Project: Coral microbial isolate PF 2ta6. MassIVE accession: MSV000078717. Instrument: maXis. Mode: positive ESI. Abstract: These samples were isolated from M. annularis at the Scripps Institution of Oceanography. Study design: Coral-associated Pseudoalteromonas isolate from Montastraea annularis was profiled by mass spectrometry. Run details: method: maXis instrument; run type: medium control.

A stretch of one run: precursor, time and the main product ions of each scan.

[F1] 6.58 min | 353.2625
MAJOR (>33%): 75.0484; 201.1433; 247.8884; 265.1142; 278.8962; 286.0611; 293.2997; 299.2102; 314.1472; 315.0113; 317.2421; 320.9360; 321.2780; 333.3139; 335.2916; 338.2509; 338.3460; 351.2123

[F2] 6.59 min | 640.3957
MAJOR (>33%): 188.0667; 189.0988; 207.7877; 217.1089; 220.9243; 288.9808; 311.1307; 311.2293; 334.1385; 339.1511; 354.2296; 439.1460; 507.1400; 508.1211; 554.2957; 592.3354; 637.3873; 640.4019

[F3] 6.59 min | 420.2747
MAJOR (>33%): 250.1790; 273.9605; 277.1357; 282.9086; 308.8622; 311.2254; 335.9473; 353.2573; 363.1999; 374.8765; 379.1465; 381.1741; 417.2721; 417.5068; 417.7621; 418.1686; 418.2418; 420.2769

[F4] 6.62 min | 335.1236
MAJOR (>33%): 332.3324; 335.1224 | MODERATE (8-33%): 130.1270; 132.9801; 157.0374; 234.1227; 236.1290; 267.9223; 275.1930; 278.2526; 295.1588; 314.2815; 317.1963; 319.2856; 328.3018; 333.1569; 333.2126; 333.3328

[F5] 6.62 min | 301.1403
MAJOR (>33%): 301.1401 | MODERATE (8-33%): 92.8922; 121.0373; 137.0975; 152.1425; 187.7943; 188.2305; 243.0971; 243.1281; 245.0845; 264.2055; 281.0957; 285.2480; 289.0047; 299.1417; 299.1836 | MINOR (<8%): 245.8423; 293.1366

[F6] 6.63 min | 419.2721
MAJOR (>33%): 367.7007; 419.2738 | MODERATE (8-33%): 199.1351; 295.1862; 307.2431; 339.1697; 349.9877; 353.2501; 353.2875; 354.1700; 357.2978; 362.2119; 376.6703; 413.0008; 416.2277; 416.3697; 416.5076; 417.3033

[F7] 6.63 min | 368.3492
MAJOR (>33%): 228.2036; 240.0623; 268.0688; 269.0561; 292.8745; 301.1431; 333.2851; 348.3120; 350.3039; 350.3337; 366.1049; 366.1392; 366.2130; 366.2571; 368.3454 | MODERATE (8-33%): 344.1092; 366.3066

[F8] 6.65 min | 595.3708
MAJOR (>33%): 244.1270; 263.1299; 303.1283; 317.1993; 319.1322; 331.1644; 347.1639; 371.1550; 376.2287; 378.2717; 457.2754; 509.2822; 517.4048; 562.8715; 592.0107; 592.0446; 593.3903; 593.4339

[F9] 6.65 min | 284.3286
MAJOR (>33%): 284.3311 | MODERATE (8-33%): 125.0890; 136.1095; 199.1684; 223.1610; 243.1959; 243.9873; 265.9272 | MINOR (<8%): 247.2406; 265.2564

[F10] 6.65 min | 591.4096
MAJOR (>33%): 125.0534; 128.9500; 293.1973; 301.1460; 311.1059; 353.2570; 354.0123; 370.1902; 378.3490; 456.8290; 475.8065; 481.3308; 481.9242; 503.1131; 507.1171; 537.3815; 570.3450; 589.5201

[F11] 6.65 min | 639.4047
MAJOR (>33%): 639.4027 | MODERATE (8-33%): 135.0029; 163.0183; 199.0982; 299.2030; 323.1695; 335.1202; 337.0449; 342.2300; 376.1978; 493.2827; 575.2894; 582.2831; 583.2383; 625.5136; 637.1107; 637.3145; 637.4193

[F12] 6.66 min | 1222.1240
MAJOR (>33%): 286.2626; 301.1360; 301.1717; 710.1651; 857.9150; 864.3859; 930.2933; 991.7284; 1012.2594; 1075.4927; 1108.8538; 1134.7665; 1135.8182; 1142.9663; 1158.2565; 1166.3097; 1199.3870; 1203.7223

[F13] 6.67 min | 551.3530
MAJOR (>33%): 551.3545 | MODERATE (8-33%): 115.0746; 156.0813; 183.0987; 186.0838; 221.1929; 235.0998; 252.9823; 275.1132; 304.1414; 321.1279; 328.9678; 339.1762; 355.2852; 387.0814; 509.7980; 511.0940; 517.9699

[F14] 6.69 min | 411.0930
MAJOR (>33%): 411.0929 | MODERATE (8-33%): 158.0605; 259.9466; 262.1150; 301.1425; 302.1304; 371.1584; 409.2479; 409.2980 | MINOR (<8%): 179.1120; 179.9192; 207.1318; 240.1452; 249.1077; 301.1980; 371.1054; 371.2033; 386.0851

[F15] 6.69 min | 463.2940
MAJOR (>33%): 463.2953 | MODERATE (8-33%): 82.8751; 119.0785; 181.1160; 181.9653; 193.1976; 232.8737; 328.0277; 332.2332; 353.6871; 387.4224; 391.1966; 401.1778; 404.7102; 452.1157; 460.9440; 461.2345; 461.2984

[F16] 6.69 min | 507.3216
MAJOR (>33%): 199.1405; 218.0932; 246.9657; 247.8790; 258.1384; 293.2078; 304.8739; 306.9048; 318.7135; 322.2553; 339.3415; 393.3053; 419.2875; 439.1543; 443.3310; 460.1876; 463.7829; 467.2923

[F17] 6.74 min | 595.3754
MAJOR (>33%): 595.3831 | MODERATE (8-33%): 188.0725; 243.1345; 273.7043; 295.1523; 319.1508; 330.8903; 377.2099; 510.2692; 593.3095 | MINOR (<8%): 203.0064; 216.1014; 231.1176; 298.9184; 320.1676; 508.3774; 581.1144; 593.3870

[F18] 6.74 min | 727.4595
MAJOR (>33%): 727.4565 | MODERATE (8-33%): 200.1101; 347.1481; 363.1626; 375.2096; 376.2065; 385.1799; 387.1844; 392.1889; 463.2444; 526.4595; 541.1276; 543.3732; 557.7333; 601.3213; 663.3344; 675.7544; 725.4559

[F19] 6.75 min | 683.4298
MAJOR (>33%): 683.4354 | MODERATE (8-33%): 155.0752; 214.1445; 243.1314; 274.1387; 287.1421; 308.1607; 311.1207; 313.2040; 354.3051; 370.1759; 410.2418; 412.1490; 419.2394; 433.8708; 512.8030; 597.3113; 598.3223

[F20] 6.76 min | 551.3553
MAJOR (>33%): 551.3563 | MODERATE (8-33%): 111.0496; 156.0746; 158.9720; 171.0672; 183.1019; 216.0896; 238.0671; 303.1478; 312.1456; 327.1948; 416.2278; 420.1721; 465.2525; 526.9871; 528.0115; 542.7474; 545.3679

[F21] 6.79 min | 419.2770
MAJOR (>33%): 419.2769 | MODERATE (8-33%): 121.0963; 226.9527; 245.8422; 288.7242; 309.2923; 326.1543; 329.1849; 333.1653; 335.1535; 337.9659; 339.1513; 353.2687; 365.4165; 394.0612; 416.2559; 417.2082; 417.2585

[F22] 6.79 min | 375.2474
MAJOR (>33%): 375.2502 | MODERATE (8-33%): 174.9927; 227.1264; 231.8313; 236.9025; 276.0909; 281.2423; 333.0237; 338.3133; 355.3084; 359.0287; 373.2500 | MINOR (<8%): 133.0511

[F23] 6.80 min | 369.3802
MAJOR (>33%): 103.0602; 119.0851; 192.9104; 239.0804; 268.2608; 288.9235; 292.2146; 299.2035; 307.8463; 324.3255; 326.3411; 329.2390; 336.3266; 349.9541; 352.9678 | MODERATE (8-33%): 189.1673

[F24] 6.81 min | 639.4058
MAJOR (>33%): 637.3031; 639.4086 | MODERATE (8-33%): 144.0441; 151.0138; 175.0189; 199.0956; 224.1276; 226.9465; 249.1799; 259.1169; 287.1449; 303.1405; 341.2783; 356.8390; 513.2570; 553.3052; 554.2816; 628.9717

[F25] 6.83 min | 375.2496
MAJOR (>33%): 375.2503 | MODERATE (8-33%): 265.2566; 299.0313; 301.2532; 306.9466; 320.2915; 331.1718; 339.1840; 339.2975; 372.7428; 373.3394 | MINOR (<8%): 252.9605; 287.1449; 330.2498; 331.0018; 331.9141; 348.7163; 373.2651

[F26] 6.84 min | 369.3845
MAJOR (>33%): 369.3792 | MODERATE (8-33%): 129.0608; 138.0465; 227.1742; 301.1669; 301.2187; 324.3275; 324.3528; 325.3266; 366.7211; 367.1896; 367.2574 | MINOR (<8%): 144.0013; 205.0424; 289.2445; 365.7850

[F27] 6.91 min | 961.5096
MAJOR (>33%): 483.1697; 661.3020; 677.2976; 686.3079; 924.6448; 959.9394; 959.9814 | MODERATE (8-33%): 326.2369; 423.2586; 512.8834; 616.5817; 659.2863; 660.2913; 686.8862; 744.8360; 759.4120; 834.8759; 903.6159

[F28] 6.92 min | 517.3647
MAJOR (>33%): 517.3689 | MODERATE (8-33%): 105.0724; 185.1660; 226.9528; 263.1337; 279.6908; 297.1539; 315.2058; 368.0747; 385.1680; 402.1268; 430.9227; 433.2041; 436.1620; 479.1895; 514.3034; 515.2508; 515.3140

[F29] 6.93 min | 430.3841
MAJOR (>33%): 311.2918; 430.3868 | MODERATE (8-33%): 136.9253; 143.9204; 158.9620; 226.9539; 243.9536; 280.9892; 311.3224; 311.3487; 337.2099; 346.3038; 366.2877; 394.7604; 410.9548; 427.3350; 428.1945; 428.3591

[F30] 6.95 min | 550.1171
MAJOR (>33%): 509.0906; 509.4001; 511.0824; 512.1097 | MODERATE (8-33%): 142.0895; 197.0084; 212.9676; 240.9752; 281.0925; 300.0332; 365.1546; 379.0542; 469.9575; 493.0644; 501.2384; 509.1443; 510.9585; 548.4091

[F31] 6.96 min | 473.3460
MAJOR (>33%): 183.8345; 200.0594; 201.0788; 270.9686; 294.9507; 361.1533; 371.1712; 435.1639; 471.2860; 473.3501 | MODERATE (8-33%): 189.0034; 190.9740; 311.2715; 313.2638; 347.1813; 405.1509; 462.2648; 470.1816

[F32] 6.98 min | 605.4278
MAJOR (>33%): 605.4207 | MODERATE (8-33%): 132.9937; 149.1334; 230.1147; 235.1368; 256.9005; 331.1683; 376.3216; 398.9150; 404.9423; 406.1917; 425.2448; 448.3061; 471.7128; 511.6906; 540.0079; 540.2252; 603.2104

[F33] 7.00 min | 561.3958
MAJOR (>33%): 561.3982 | MODERATE (8-33%): 143.0890; 214.0395; 287.1653; 360.8997; 513.1897; 515.3748; 558.4607; 559.1799; 559.3162 | MINOR (<8%): 226.9406; 285.0464; 293.0888; 414.0479; 455.0803; 503.8365; 559.1315; 559.4056

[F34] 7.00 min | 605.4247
MAJOR (>33%): 605.4229 | MODERATE (8-33%): 226.9796; 256.9579; 263.1463; 264.9460; 272.1863; 277.2186; 277.8712; 413.2027; 427.3099; 427.3880; 509.2693; 537.8386; 562.4619; 566.6005; 583.7049; 603.2936; 603.4534

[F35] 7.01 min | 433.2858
MAJOR (>33%): 364.9301; 430.3889; 431.2590; 431.3953 | MODERATE (8-33%): 153.0439; 213.2518; 226.9532; 244.8455; 266.0929; 312.2917; 367.2317; 392.1648; 393.3273; 403.6670; 430.3198; 430.3472; 431.2979; 431.3282

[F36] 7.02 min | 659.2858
MAJOR (>33%): 659.2867 | MODERATE (8-33%): 124.1215; 231.1236; 262.9918; 292.8918; 331.6684; 349.1775; 366.7066; 376.4534; 385.1760; 453.1826; 521.1500; 544.4258; 566.7905; 592.2396; 615.8076; 655.7819; 656.9841

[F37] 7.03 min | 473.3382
MAJOR (>33%): 412.9445; 473.3441 | MODERATE (8-33%): 194.9486; 223.8096; 227.1357; 264.1281; 267.1485; 327.1573; 344.9879; 416.2321; 434.2022; 435.1971; 450.2160; 452.1842; 455.3100; 470.2162; 471.2688; 471.3897

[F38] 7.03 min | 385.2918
MAJOR (>33%): 385.2906 | MODERATE (8-33%): 80.9139; 143.0178; 271.1183; 291.1588; 297.2294; 315.1812; 318.2137; 334.0227; 341.2421; 343.0517; 343.7849; 346.2114; 360.0357; 362.8141; 383.1820; 383.2623; 383.3090

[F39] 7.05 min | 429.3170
MAJOR (>33%): 429.3152 | MODERATE (8-33%): 76.9204; 108.0899; 193.9974; 226.9562; 241.0276; 273.8719; 287.1419; 345.1982; 347.2219; 361.1266; 377.3255; 385.7730; 404.1828; 412.3828; 425.9016; 427.1951; 427.3051

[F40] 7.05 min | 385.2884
MAJOR (>33%): 385.2939 | MODERATE (8-33%): 209.8250; 229.1959; 239.2404; 240.0469; 273.2142; 282.1669; 284.9862; 303.8128; 304.1352; 324.3328; 346.8997; 366.3789; 383.1566; 383.1814; 383.1893 | MINOR (<8%): 170.9291; 295.1452

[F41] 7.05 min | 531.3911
MAJOR (>33%): 123.1266; 250.9976; 529.3710; 531.3911 | MODERATE (8-33%): 278.9828; 288.9203; 313.2742; 323.1808; 339.2430; 362.9351; 393.2289; 418.7914; 461.2519; 511.3943; 515.3589; 528.3907; 529.1132; 529.4059

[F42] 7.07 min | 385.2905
MAJOR (>33%): 385.2930 | MODERATE (8-33%): 109.0303; 119.0134; 187.0618; 225.1438; 238.0668; 311.2394; 315.1913; 347.2178; 353.3320; 355.3082; 355.9081; 368.2725 | MINOR (<8%): 131.8633; 177.0952; 310.8256; 383.0942; 383.2772

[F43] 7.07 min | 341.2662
MAJOR (>33%): 341.2671 | MODERATE (8-33%): 199.1854; 201.0700; 207.1604; 235.1825; 296.9924; 333.2485; 339.1035; 339.2502; 339.3268 | MINOR (<8%): 186.1220; 245.0446; 269.2189; 331.3890; 339.1987

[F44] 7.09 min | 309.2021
MAJOR (>33%): 309.2063 | MODERATE (8-33%): 92.9171; 137.1161; 156.8879; 171.0148; 197.1143; 220.0622; 224.0980; 226.9437; 289.2785; 291.1653; 291.7696; 302.1963; 307.1664; 307.2639 | MINOR (<8%): 234.0770

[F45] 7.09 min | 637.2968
MAJOR (>33%): 147.1175; 158.9630; 163.0186; 175.0137; 197.1171; 265.1338; 310.2092; 311.2453; 337.0245; 362.9576; 363.9319; 393.0828; 430.9512; 581.2433; 582.2216; 612.3873; 617.7279; 635.4966

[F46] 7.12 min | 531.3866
MAJOR (>33%): 120.9826; 226.9574; 301.7333; 417.0718; 485.2700; 491.2585; 492.7140; 508.8478; 517.0619; 521.8475; 528.3723; 529.3904; 531.3847 | MODERATE (8-33%): 158.9593; 293.1535; 496.6588; 497.0355; 511.2817

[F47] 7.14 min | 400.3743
MAJOR (>33%): 172.1134; 198.1991; 234.0924; 255.1890; 278.0338; 283.2769; 333.2453; 336.2940; 357.1513 | MODERATE (8-33%): 212.1993

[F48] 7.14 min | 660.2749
MAJOR (>33%): 222.8853; 226.9588; 317.2283; 377.0321; 504.2923; 545.3632; 546.3713; 549.6948; 550.1425; 576.7701; 587.4296; 591.3251; 592.3990; 615.8468; 641.7731; 657.3887; 657.9423; 658.4066

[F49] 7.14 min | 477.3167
MAJOR (>33%): 226.9468; 347.8707; 349.1848; 475.3149; 475.8051 | MODERATE (8-33%): 172.1166; 270.9784; 299.1899; 353.3250; 355.8786; 416.2481; 430.8483; 439.1257; 439.3549; 443.2688; 464.0405; 474.3210; 475.2439

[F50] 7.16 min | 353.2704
MAJOR (>33%): 331.3026; 353.2675 | MODERATE (8-33%): 135.0564; 145.1228; 172.1141; 200.2169; 226.9648; 236.9548; 251.7323; 280.1765; 305.8195; 311.1207; 313.3166; 332.2970; 332.3350; 335.1866; 351.1755; 351.2536

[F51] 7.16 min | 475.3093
MAJOR (>33%): 373.2119; 475.3071 | MODERATE (8-33%): 105.0928; 193.0846; 262.1638; 262.8951; 337.1917; 339.2468; 341.1906; 353.2616; 361.2024; 370.8724; 409.1551; 430.8113; 436.1558; 454.1863; 472.7635; 473.2478

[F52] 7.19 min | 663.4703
MAJOR (>33%): 660.2822; 661.2999; 663.4651 | MODERATE (8-33%): 192.1101; 226.9464; 281.2386; 337.1034; 349.2027; 367.9786; 410.1603; 418.2822; 456.8376; 460.9181; 523.4788; 615.5891; 617.3664; 661.3691; 661.4432

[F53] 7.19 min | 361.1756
MAJOR (>33%): 158.9667; 226.9457; 242.1769; 249.8864; 268.2963; 341.3030; 358.7457; 361.1777 | MODERATE (8-33%): 80.9120; 251.2020; 357.0529; 359.1450; 359.2543 | MINOR (<8%): 201.9958

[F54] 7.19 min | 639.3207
MAJOR (>33%): 337.0223; 637.3034 | MODERATE (8-33%): 107.9637; 119.0806; 212.0165; 321.1745; 330.9148; 356.9478; 375.7391; 393.0768; 435.1837; 436.8985; 458.2114; 528.4949; 581.2557; 615.5052; 636.3783; 636.7897

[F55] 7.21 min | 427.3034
MAJOR (>33%): 427.3028 | MODERATE (8-33%): 136.9181; 167.0620; 188.9211; 216.7972; 220.9301; 226.9540; 285.2309; 288.9301; 311.3306; 315.2336; 361.1829; 362.9384; 367.2010; 379.2238; 387.1445; 394.2503; 425.2316

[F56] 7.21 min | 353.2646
MAJOR (>33%): 137.1020; 141.1286; 161.1351; 165.1298; 167.1931; 223.1790; 241.0303; 270.9770; 271.2291; 296.2766; 299.2686; 310.2404; 319.9500; 321.1425; 331.3011; 333.3065; 338.3545; 351.2611

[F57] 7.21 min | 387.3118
MAJOR (>33%): 135.0539; 310.8186; 356.1331; 385.1986; 385.2835; 385.3703 | MODERATE (8-33%): 120.0591; 249.1516; 254.8520; 313.6962; 338.3532; 345.1017; 384.1457

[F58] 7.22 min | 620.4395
MAJOR (>33%): 157.1967; 268.8308; 277.0760; 291.1141; 298.9212; 302.2341; 308.0659; 314.8630; 340.2394; 486.8433; 489.2241; 536.2301; 582.3986; 601.3949; 615.0862; 618.1129; 618.2809; 620.4323

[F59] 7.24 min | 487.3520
MAJOR (>33%): 158.9670; 485.1136; 487.3581 | MODERATE (8-33%): 180.1036; 209.0712; 217.1140; 263.1273; 293.6885; 325.7311; 354.3013; 379.7049; 406.1442; 423.1691; 453.7923; 460.1084; 481.5327; 485.2398; 485.3493

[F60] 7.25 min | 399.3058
MAJOR (>33%): 399.3082 | MODERATE (8-33%): 147.1202; 187.0540; 234.0986; 296.2977; 299.1453; 332.0958; 357.1289; 362.1894; 365.2383; 369.2659; 397.2850

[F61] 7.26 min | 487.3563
MAJOR (>33%): 336.8928; 485.1133; 487.3612 | MODERATE (8-33%): 162.9453; 174.9247; 226.9532; 237.7362; 258.8841; 262.1544; 293.0691; 308.2309; 353.2757; 379.3838; 416.9427; 418.0600; 445.2309; 485.1630; 485.3149

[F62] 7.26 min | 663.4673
MAJOR (>33%): 75.9886; 110.1506; 213.2350; 338.1933; 362.9168; 370.2643; 373.1817; 445.3441; 481.3675; 492.4282; 515.1522; 526.9894; 558.7864; 659.2905; 660.2807; 660.3304; 661.2631; 661.3138

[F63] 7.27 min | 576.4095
MAJOR (>33%): 216.9267; 306.9336; 307.2368; 373.0780; 409.1677; 410.8224; 435.8533; 447.9285; 551.2212; 574.2953; 576.4009 | MODERATE (8-33%): 226.9831; 353.2732; 447.8990; 492.9534; 494.9818; 563.1143; 568.8618

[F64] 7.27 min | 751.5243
MAJOR (>33%): 751.5251 | MODERATE (8-33%): 169.0758; 266.1260; 290.1828; 381.2917; 400.1720; 405.1915; 422.1477; 426.1157; 426.2799; 513.2990; 546.8649; 585.7787; 659.4131; 735.5063; 748.3220; 749.4330; 749.5120

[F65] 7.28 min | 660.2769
MAJOR (>33%): 135.1604; 226.9502; 244.9329; 280.7825; 287.0611; 312.8556; 317.9583; 331.2339; 414.8861; 418.2017; 418.3887; 476.2544; 496.3401; 572.5327; 593.8130; 623.0027; 658.4438; 658.5081

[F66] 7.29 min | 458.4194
MAJOR (>33%): 113.8814; 129.0474; 174.9902; 216.9263; 229.9702; 295.1897; 340.0566; 376.8700; 393.8878; 418.0471; 423.2467; 429.3473; 458.4194 | MODERATE (8-33%): 109.0949; 240.9227; 309.1771; 360.7792; 417.0442

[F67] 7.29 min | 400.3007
MAJOR (>33%): 171.1294; 175.2059; 236.0954; 278.1930; 347.6667; 385.1719; 388.0180; 397.2889; 397.3166; 398.2922 | MODERATE (8-33%): 274.8897; 304.7424

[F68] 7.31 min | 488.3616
MAJOR (>33%): 84.9184; 132.0412; 217.0867; 226.9550; 287.8456; 338.9637; 352.8045; 355.2662; 445.1280; 453.3798; 467.9148; 485.1150; 485.1898; 485.3869; 485.7944; 486.1127; 486.3731; 488.3653

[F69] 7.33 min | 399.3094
MAJOR (>33%): 399.3080 | MODERATE (8-33%): 117.0883; 211.9931; 233.1890; 295.1785; 314.6897; 324.7976; 325.1560; 358.1166; 365.7464; 366.1458; 368.1040; 375.1566; 395.4174; 396.4439; 397.2633; 397.7555 | MINOR (<8%): 235.1241

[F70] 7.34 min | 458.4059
MAJOR (>33%): 133.0990; 168.9173; 174.1490; 177.1134; 178.8909; 198.0333; 211.2150; 259.1741; 295.1888; 299.0652; 325.3092; 351.8528; 358.7566; 363.8210; 394.6723; 403.1310; 455.2872; 456.3358

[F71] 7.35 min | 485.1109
MAJOR (>33%): 485.1106 | MODERATE (8-33%): 482.3291 | MINOR (<8%): 154.0893; 200.7655; 225.0721; 226.9464; 229.2166; 303.1853; 351.1785; 396.1831; 429.7008; 443.1423; 443.3893; 481.7715; 482.2990; 483.2303; 483.3160; 483.4926

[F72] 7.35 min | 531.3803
MAJOR (>33%): 531.3868 | MODERATE (8-33%): 121.0655; 158.9616; 210.1416; 219.1043; 236.1652; 241.0765; 259.2128; 277.2083; 311.9342; 325.0237; 349.1841; 362.2945; 391.3261; 393.3071; 505.9939; 528.8149; 529.3779

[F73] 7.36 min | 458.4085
MAJOR (>33%): 378.3181; 456.3308; 458.4103 | MODERATE (8-33%): 96.0791; 98.0951; 207.0630; 301.2772; 310.1737; 325.2962; 368.1807; 374.1720; 398.0573; 407.3382; 412.0874; 416.0282; 441.2607; 454.7490; 456.4424

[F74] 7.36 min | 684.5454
MAJOR (>33%): 201.1122; 239.9263; 280.2691; 300.2254; 309.1486; 311.2884; 353.2671; 354.2716; 400.9267; 453.2069; 461.3023; 468.1391; 481.2698; 488.2700; 512.0591; 613.3316; 637.9391; 681.4297
